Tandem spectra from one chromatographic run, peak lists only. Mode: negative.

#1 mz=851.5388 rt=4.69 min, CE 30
141.8134:34 405.2635:999 406.2649:285 407.2773:387 443.2463:233 445.2685:64

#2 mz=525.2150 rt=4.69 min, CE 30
78.9589:131 116.9283:596 152.9955:999 153.9989:55 171.0061:42 437.2664:286 438.2696:184

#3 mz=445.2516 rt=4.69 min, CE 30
80.9650:955 182.9038:410 220.7504:421 363.2199:999 365.2192:940 403.9592:354 407.2738:834

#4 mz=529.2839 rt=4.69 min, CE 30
58.8103:40 96.9598:7 529.2823:999

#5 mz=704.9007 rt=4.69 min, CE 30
296.1116:48 296.7042:21 297.1182:999 298.1173:52 407.2790:20

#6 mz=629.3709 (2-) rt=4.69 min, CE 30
221.0849:999 221.5865:202 222.0841:68 552.2996:50

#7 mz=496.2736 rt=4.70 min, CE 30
73.0294:7 87.0084:11 88.0037:6 89.0242:8 152.9957:6 496.2722:999

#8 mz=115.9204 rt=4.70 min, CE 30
99.9256:46 115.9204:999

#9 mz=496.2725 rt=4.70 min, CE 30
73.0294:8 87.0086:11 88.0041:7 89.0242:10 152.9956:8 496.2718:999

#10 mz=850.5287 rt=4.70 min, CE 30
241.7879:45 299.2222:169 300.2241:62 405.2003:76 405.2636:999 406.2673:437 407.2780:243 409.2881:56 441.2406:233 442.2421:75 443.2549:65 516.8325:53 850.5234:66

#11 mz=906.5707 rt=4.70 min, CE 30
498.2878:999 499.2910:143 500.2874:69

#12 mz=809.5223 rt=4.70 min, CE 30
403.2474:999 404.2513:62 405.2632:262

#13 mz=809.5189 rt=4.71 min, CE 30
403.2477:999 404.2513:47 405.2634:294

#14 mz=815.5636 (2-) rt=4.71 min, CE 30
405.2637:95 406.2669:108 407.2785:999 408.2824:67

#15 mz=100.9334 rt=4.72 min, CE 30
73.0294:7 100.9333:999

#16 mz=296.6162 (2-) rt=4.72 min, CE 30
96.9599:33 296.6160:999 496.2730:31 497.2764:9

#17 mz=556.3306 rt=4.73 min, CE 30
164.0713:22 165.0749:11 510.2078:9 511.2035:7 556.3314:999

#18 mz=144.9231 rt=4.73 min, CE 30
100.9333:999 101.9335:36

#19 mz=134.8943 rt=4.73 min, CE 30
134.8673:32 134.8943:999 134.9215:7

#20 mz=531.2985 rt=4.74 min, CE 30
59.0301:6 59.0342:43 531.2974:999

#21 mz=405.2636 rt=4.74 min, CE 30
361.2742:9 405.2626:999

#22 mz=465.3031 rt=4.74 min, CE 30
96.9599:57 124.0073:6 417.2963:5 465.3072:999

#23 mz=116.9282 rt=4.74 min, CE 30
73.0294:7 99.9256:15 116.9282:999

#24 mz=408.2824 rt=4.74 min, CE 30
406.2683:6 408.2817:999

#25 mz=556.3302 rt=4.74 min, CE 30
61.9271:84 80.9650:26 164.0714:13 165.0748:9 329.2488:9 463.1805:11 465.1928:15 499.2746:12 511.1984:43 512.2033:5 513.2842:7 556.3326:999

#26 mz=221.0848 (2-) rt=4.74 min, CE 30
96.9599:317 221.0847:999 345.2094:215 346.2127:41

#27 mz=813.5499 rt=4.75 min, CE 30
405.2630:999 406.2667:149 407.2779:633 408.2822:33

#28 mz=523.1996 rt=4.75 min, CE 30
58.0372:34 78.9588:142 87.0088:27 96.9600:311 114.9339:73 116.9283:655 148.0437:138 152.9956:999 171.0061:39 437.1893:21 437.2664:411 474.3232:49 475.3243:38 477.3181:33 487.1769:30

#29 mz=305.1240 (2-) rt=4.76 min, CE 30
96.9600:22 305.1239:999 513.2869:22 514.2903:5

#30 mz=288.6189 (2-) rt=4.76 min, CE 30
96.9600:32 221.0810:5 227.3039:7 288.6188:999 480.2761:27 481.2857:8

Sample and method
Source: Mus musculus
Mass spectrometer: Thermo Orbitrap Exploris 120
This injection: strain: C57BL/6J; dose: 0 mg/kg; time: 8 weeks; material: ileal contents; treatment: saline control (gavage); extract: 80% methanol-water
Data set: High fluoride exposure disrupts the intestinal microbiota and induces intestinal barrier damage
